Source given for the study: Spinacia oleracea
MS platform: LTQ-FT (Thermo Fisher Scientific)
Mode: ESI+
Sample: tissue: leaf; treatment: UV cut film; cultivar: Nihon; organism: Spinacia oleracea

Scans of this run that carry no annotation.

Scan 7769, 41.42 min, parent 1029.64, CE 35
947.38; I=999
950.75; I=843
960.74; I=374
1001.22; I=625

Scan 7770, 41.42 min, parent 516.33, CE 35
187.00; I=265
202.15; I=429
334.33; I=334
348.32; I=375
379.13; I=345
474.08; I=999
480.02; I=502
489.30; I=276
501.69; I=320

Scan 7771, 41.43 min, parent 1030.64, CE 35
796.08; I=999

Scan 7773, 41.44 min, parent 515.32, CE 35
179.13; I=279
336.44; I=295
353.70; I=656
412.28; I=294
461.22; I=999
479.31; I=188
482.41; I=204
501.67; I=512

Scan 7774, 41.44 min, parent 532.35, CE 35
249.32; I=50
315.21; I=54
341.41; I=67
345.18; I=60
351.25; I=139
353.32; I=106
359.27; I=78
369.26; I=472
387.20; I=429
404.65; I=50
405.30; I=999
423.22; I=578
497.13; I=697
514.70; I=69

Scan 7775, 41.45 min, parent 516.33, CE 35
243.04; I=223
277.21; I=656
342.53; I=326
352.90; I=221
405.47; I=999
424.50; I=211
472.32; I=496
480.38; I=96
489.31; I=170
498.33; I=608

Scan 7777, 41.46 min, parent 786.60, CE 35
277.32; I=70
291.18; I=26
333.08; I=31
352.17; I=21
497.47; I=20
504.34; I=323
522.39; I=311
527.89; I=60
613.41; I=727
645.32; I=999
723.16; I=44
736.49; I=54
754.25; I=636
768.99; I=40

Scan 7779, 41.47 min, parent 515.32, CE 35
212.89; I=209
261.36; I=94
297.63; I=94
303.21; I=242
347.01; I=254
353.23; I=512
370.72; I=401
386.85; I=381
400.53; I=418
459.26; I=355
497.29; I=999

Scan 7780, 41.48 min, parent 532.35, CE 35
259.35; I=82
277.30; I=60
291.31; I=52
327.17; I=92
345.24; I=48
351.19; I=147
353.06; I=76
359.27; I=52
369.22; I=476
387.23; I=588
405.27; I=999
423.14; I=598
496.63; I=61
497.25; I=744

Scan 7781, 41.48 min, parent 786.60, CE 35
277.29; I=53
351.34; I=22
365.12; I=24
504.38; I=195
522.34; I=70
601.43; I=24
603.49; I=52
613.44; I=413
645.38; I=999
736.83; I=64
754.25; I=290
767.45; I=24
768.36; I=31

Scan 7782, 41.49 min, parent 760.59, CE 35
225.27; I=280
265.06; I=250
335.28; I=224
352.40; I=200
476.13; I=779
506.42; I=688
524.56; I=306
575.41; I=626
577.17; I=345
577.79; I=216
618.70; I=278
619.43; I=999
661.51; I=250
743.37; I=264

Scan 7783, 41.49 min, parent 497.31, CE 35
261.35; I=184
277.18; I=143
335.29; I=323
337.35; I=166
341.32; I=126
351.23; I=181
359.35; I=124
369.34; I=389
387.22; I=369
405.22; I=999
423.22; I=173
443.36; I=165
461.25; I=182
479.19; I=526

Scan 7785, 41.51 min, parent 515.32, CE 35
335.13; I=265
343.20; I=661
353.42; I=999
369.93; I=645
423.16; I=432
472.16; I=578
498.45; I=431
505.39; I=567

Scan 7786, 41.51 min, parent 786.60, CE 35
277.14; I=115
291.20; I=28
387.41; I=29
442.81; I=22
445.27; I=34
478.25; I=20
502.15; I=25
504.22; I=242
522.39; I=226
613.34; I=619
645.28; I=999
754.29; I=437
767.54; I=42

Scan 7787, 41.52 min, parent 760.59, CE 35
226.02; I=128
263.14; I=146
341.11; I=252
476.49; I=887
478.17; I=172
496.48; I=478
502.82; I=137
506.54; I=253
524.23; I=999
552.38; I=160
563.26; I=202
619.61; I=923
742.31; I=197
746.48; I=209

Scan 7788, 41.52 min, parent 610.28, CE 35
174.26; I=30
195.12; I=166
236.09; I=91
336.24; I=32
365.26; I=151
366.25; I=37
368.08; I=99
397.22; I=944
398.18; I=244
436.17; I=126
448.21; I=999
449.18; I=214
577.19; I=205
578.27; I=77

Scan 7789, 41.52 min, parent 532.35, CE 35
301.33; I=43
309.20; I=37
327.24; I=37
335.31; I=37
341.42; I=49
345.20; I=83
351.27; I=92
353.15; I=73
369.30; I=432
387.31; I=474
405.28; I=999
423.19; I=630
497.13; I=734
515.09; I=37

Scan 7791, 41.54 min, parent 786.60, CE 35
277.32; I=206
309.18; I=22
445.05; I=32
504.39; I=225
506.31; I=173
522.34; I=133
565.01; I=112
601.34; I=97
603.50; I=61
613.29; I=328
644.76; I=331
645.51; I=999
688.63; I=53
754.26; I=385

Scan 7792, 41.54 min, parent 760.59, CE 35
308.19; I=154
431.24; I=235
476.24; I=888
478.27; I=231
496.27; I=729
504.50; I=295
524.37; I=999
577.50; I=198
617.79; I=261
618.53; I=618
619.48; I=253
717.28; I=154
728.86; I=258
743.46; I=153

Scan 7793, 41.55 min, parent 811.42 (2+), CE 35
666.12; I=269
667.07; I=67
679.74; I=216
680.45; I=653
722.70; I=212
736.61; I=999
737.48; I=209
788.64; I=142
793.14; I=67
1065.47; I=105
1066.46; I=82
1164.48; I=123
1165.51; I=194
1222.47; I=115

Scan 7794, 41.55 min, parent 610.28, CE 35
174.14; I=35
195.11; I=192
224.10; I=33
236.24; I=87
365.19; I=153
366.24; I=45
368.14; I=127
397.17; I=959
398.24; I=252
436.06; I=138
448.13; I=999
449.14; I=265
577.22; I=233
578.30; I=96

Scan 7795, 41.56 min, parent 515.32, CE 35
285.17; I=191
299.19; I=191
315.27; I=397
345.43; I=145
353.30; I=375
367.48; I=290
369.48; I=160
380.09; I=286
387.47; I=713
423.08; I=826
461.24; I=423
479.05; I=313
497.36; I=999

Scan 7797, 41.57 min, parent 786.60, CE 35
277.07; I=85
437.19; I=144
474.12; I=74
494.28; I=108
504.50; I=605
532.08; I=65
603.69; I=116
613.37; I=825
644.83; I=109
645.44; I=999
707.11; I=79
736.56; I=114
754.12; I=656
768.12; I=120

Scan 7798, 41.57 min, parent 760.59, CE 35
281.33; I=421
417.59; I=323
453.70; I=409
476.53; I=989
478.38; I=701
499.36; I=380
506.01; I=536
524.30; I=999
569.45; I=408
587.49; I=294
619.33; I=982
662.59; I=401
695.77; I=343
742.15; I=814

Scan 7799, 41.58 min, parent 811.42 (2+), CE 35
666.05; I=342
680.03; I=999
680.96; I=148
722.63; I=242
736.31; I=710
736.96; I=888
787.78; I=111
788.46; I=160
793.09; I=100
1065.35; I=136
1164.46; I=300
1165.47; I=204
1221.47; I=172
1222.50; I=113

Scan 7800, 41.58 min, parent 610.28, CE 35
174.14; I=39
195.08; I=155
224.21; I=30
236.21; I=90
365.21; I=130
366.15; I=42
368.20; I=102
397.20; I=940
398.20; I=226
436.24; I=100
448.18; I=999
449.18; I=221
577.24; I=225
578.23; I=82

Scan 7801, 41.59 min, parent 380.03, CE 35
310.00; I=97
310.98; I=345
311.93; I=999

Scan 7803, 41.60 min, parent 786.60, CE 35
277.23; I=51
349.97; I=55
381.43; I=42
392.90; I=30
504.35; I=567
522.33; I=122
603.39; I=115
613.37; I=851
645.28; I=999
673.37; I=60
690.10; I=34
727.39; I=71
754.20; I=725
768.82; I=31

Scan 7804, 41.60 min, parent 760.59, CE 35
316.31; I=110
356.52; I=284
398.05; I=81
417.43; I=88
476.33; I=999
496.29; I=154
504.69; I=423
506.41; I=648
575.04; I=110
577.80; I=367
601.69; I=140
618.38; I=330
619.48; I=488
742.47; I=103

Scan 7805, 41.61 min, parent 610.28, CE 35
174.23; I=36
195.12; I=167
236.17; I=86
365.19; I=143
366.21; I=52
368.20; I=96
397.18; I=927
398.21; I=200
436.10; I=123
448.22; I=999
449.19; I=204
577.17; I=198
578.30; I=88
592.21; I=28

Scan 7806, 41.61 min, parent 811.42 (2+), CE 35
666.04; I=267
679.83; I=365
680.46; I=421
722.32; I=96
722.99; I=127
736.55; I=999
737.37; I=178
787.78; I=88
788.56; I=111
1065.35; I=93
1164.41; I=190
1165.46; I=154
1221.46; I=101
1222.48; I=80

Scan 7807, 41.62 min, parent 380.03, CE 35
310.15; I=102
311.14; I=313
312.01; I=999

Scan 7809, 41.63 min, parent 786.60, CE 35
277.35; I=234
351.07; I=78
503.41; I=85
504.36; I=865
507.21; I=143
522.15; I=747
601.71; I=144
603.77; I=329
613.36; I=939
614.04; I=59
645.32; I=825
689.00; I=114
753.67; I=122
754.38; I=999

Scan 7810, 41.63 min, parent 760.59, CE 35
447.31; I=233
476.34; I=999
478.47; I=249
496.34; I=411
506.34; I=604
522.60; I=130
524.33; I=551
543.17; I=55
577.34; I=183
601.44; I=71
617.12; I=97
619.58; I=282
631.47; I=125
634.31; I=71

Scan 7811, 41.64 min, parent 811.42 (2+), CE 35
665.80; I=121
666.48; I=143
680.06; I=744
680.95; I=107
722.56; I=195
736.51; I=999
737.37; I=250
787.81; I=87
793.04; I=89
1065.38; I=107
1164.42; I=174
1165.46; I=112
1221.49; I=107
1222.52; I=99

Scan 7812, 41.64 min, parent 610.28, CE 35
174.15; I=33
195.11; I=185
236.10; I=101
365.21; I=158
366.21; I=53
368.22; I=115
397.24; I=977
398.30; I=244
436.08; I=143
448.18; I=999
449.21; I=237
577.20; I=248
578.18; I=89
592.26; I=33

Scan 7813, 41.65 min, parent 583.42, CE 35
207.29; I=39
209.19; I=35
221.24; I=155
223.22; I=39
285.21; I=32
287.19; I=32
377.25; I=64
385.30; I=52
399.39; I=77
425.38; I=99
477.38; I=55
491.42; I=999
547.36; I=31
565.43; I=120

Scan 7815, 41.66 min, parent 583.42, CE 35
175.20; I=40
195.04; I=30
209.12; I=52
221.25; I=146
235.15; I=31
247.25; I=27
364.18; I=37
377.36; I=44
385.29; I=59
399.34; I=84
425.26; I=103
477.42; I=45
491.32; I=999
565.43; I=114

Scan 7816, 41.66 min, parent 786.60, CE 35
277.06; I=385
477.94; I=126
504.35; I=462
522.31; I=796
528.52; I=63
601.24; I=200
605.10; I=74
609.09; I=66
613.16; I=999
645.30; I=960
726.40; I=103
737.48; I=63
742.63; I=236
754.13; I=355

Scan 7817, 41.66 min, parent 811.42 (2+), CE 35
666.07; I=200
679.84; I=379
680.49; I=373
722.31; I=87
722.91; I=96
736.56; I=999
737.42; I=161
788.36; I=86
793.13; I=82
1065.43; I=106
1164.44; I=195
1165.47; I=139
1221.44; I=97
1222.47; I=86

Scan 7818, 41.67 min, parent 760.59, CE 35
313.31; I=210
344.88; I=108
352.41; I=91
406.25; I=79
476.26; I=396
478.38; I=214
504.45; I=78
506.46; I=999
524.14; I=185
524.97; I=102
577.52; I=156
619.41; I=733
637.44; I=115
648.52; I=145

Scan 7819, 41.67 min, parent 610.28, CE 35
195.19; I=173
236.13; I=98
365.23; I=126
366.22; I=59
368.16; I=120
397.20; I=966
398.19; I=254
434.17; I=35
436.03; I=124
437.08; I=34
448.16; I=999
449.14; I=229
577.24; I=220
578.35; I=90

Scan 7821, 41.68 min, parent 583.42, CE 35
181.22; I=26
207.20; I=31
209.11; I=37
221.22; I=131
357.41; I=28
364.31; I=27
377.37; I=32
385.26; I=55
399.35; I=59
425.34; I=99
477.30; I=36
491.37; I=999
547.48; I=26
565.47; I=115

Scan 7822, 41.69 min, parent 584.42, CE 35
207.26; I=49
209.15; I=72
221.18; I=167
247.18; I=50
375.23; I=53
377.34; I=78
385.26; I=68
399.33; I=74
425.28; I=129
477.30; I=60
491.33; I=999
492.29; I=305
565.36; I=236
566.36; I=108

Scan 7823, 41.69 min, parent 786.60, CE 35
277.21; I=120
281.25; I=48
334.95; I=56
421.55; I=54
504.43; I=999
522.20; I=172
523.64; I=43
601.60; I=102
613.21; I=312
644.79; I=145
645.49; I=859
751.20; I=57
754.70; I=131
767.22; I=89

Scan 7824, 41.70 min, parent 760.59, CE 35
476.28; I=396
481.93; I=162
494.16; I=108
504.28; I=315
506.42; I=236
524.58; I=283
575.60; I=95
577.32; I=65
618.28; I=95
619.47; I=999
724.39; I=71
728.20; I=69
734.84; I=145
742.54; I=89

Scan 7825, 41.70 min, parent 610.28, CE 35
174.07; I=31
195.13; I=173
236.13; I=83
365.25; I=140
366.24; I=44
368.19; I=95
397.23; I=916
398.24; I=258
436.22; I=92
448.22; I=999
449.30; I=242
577.21; I=208
578.29; I=96
591.22; I=33

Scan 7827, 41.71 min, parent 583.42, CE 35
197.24; I=31
203.14; I=31
207.14; I=45
209.16; I=39
221.23; I=129
249.32; I=25
364.25; I=29
377.36; I=37
385.35; I=48
399.27; I=75
425.34; I=105
477.27; I=34
491.34; I=999
565.38; I=111

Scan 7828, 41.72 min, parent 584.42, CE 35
207.27; I=57
209.21; I=44
221.20; I=174
247.17; I=46
261.33; I=47
377.31; I=84
385.34; I=65
399.35; I=65
425.21; I=149
477.25; I=68
491.29; I=999
492.32; I=391
565.36; I=278
566.35; I=142

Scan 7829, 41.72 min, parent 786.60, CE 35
263.27; I=85
277.18; I=37
445.23; I=90
483.92; I=156
504.35; I=999
522.37; I=252
575.53; I=67
601.20; I=43
613.23; I=454
644.00; I=46
645.44; I=686
737.31; I=44
754.12; I=290
767.73; I=48

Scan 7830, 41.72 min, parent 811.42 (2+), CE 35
666.17; I=350
679.91; I=389
680.53; I=645
722.68; I=228
727.92; I=160
736.41; I=529
737.02; I=999
793.22; I=93
794.00; I=134
995.39; I=96
1066.42; I=115
1164.48; I=160
1165.49; I=238
1222.50; I=141

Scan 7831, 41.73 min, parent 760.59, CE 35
277.03; I=204
417.31; I=202
447.28; I=245
476.42; I=808
494.20; I=281
504.45; I=328
506.57; I=999
524.22; I=980
575.45; I=490
577.37; I=238
618.33; I=195
619.38; I=970
649.21; I=293
686.19; I=494

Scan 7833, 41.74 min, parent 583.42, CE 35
195.21; I=27
207.08; I=33
209.29; I=34
221.26; I=113
235.24; I=26
299.22; I=26
364.10; I=29
377.29; I=60
385.28; I=67
399.39; I=86
425.35; I=126
477.29; I=35
491.41; I=999
565.37; I=105

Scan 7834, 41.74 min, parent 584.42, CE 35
207.24; I=69
209.18; I=73
221.13; I=191
247.25; I=60
377.24; I=100
385.26; I=67
399.31; I=74
425.30; I=108
426.37; I=58
477.28; I=68
491.33; I=999
492.29; I=685
565.33; I=250
566.31; I=147

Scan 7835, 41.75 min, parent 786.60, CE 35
277.37; I=122
283.06; I=68
331.53; I=109
437.19; I=73
492.02; I=124
504.27; I=999
522.22; I=360
530.33; I=70
601.23; I=65
613.43; I=382
645.34; I=950
687.17; I=56
726.49; I=76
754.40; I=956

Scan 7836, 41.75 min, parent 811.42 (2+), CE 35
666.00; I=217
666.82; I=60
680.06; I=573
680.81; I=120
722.57; I=173
736.53; I=999
737.30; I=168
787.99; I=142
793.57; I=65
1065.42; I=78
1164.37; I=168
1165.40; I=133
1221.48; I=94
1222.50; I=73

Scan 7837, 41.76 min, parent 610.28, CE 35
195.17; I=168
224.22; I=33
236.18; I=94
365.15; I=143
366.12; I=52
368.15; I=111
397.19; I=971
398.23; I=236
436.08; I=132
448.14; I=999
449.14; I=267
577.24; I=221
578.25; I=89
592.21; I=35

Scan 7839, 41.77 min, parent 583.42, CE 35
203.19; I=32
207.34; I=33
209.25; I=44
221.16; I=132
247.15; I=27
364.36; I=30
375.27; I=25
377.32; I=37
385.39; I=66
399.38; I=90
425.25; I=111
477.33; I=41
491.31; I=999
565.37; I=107

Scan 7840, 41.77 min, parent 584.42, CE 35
207.29; I=71
209.26; I=76
221.23; I=182
377.27; I=85
385.40; I=76
390.23; I=53
399.19; I=96
425.33; I=136
426.30; I=72
477.35; I=76
491.32; I=999
492.35; I=752
565.30; I=272
566.34; I=140

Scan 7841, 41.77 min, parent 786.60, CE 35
308.71; I=53
387.62; I=24
445.49; I=141
504.26; I=999
522.30; I=100
580.28; I=91
613.40; I=91
645.43; I=390
646.54; I=22
688.27; I=51
754.24; I=215
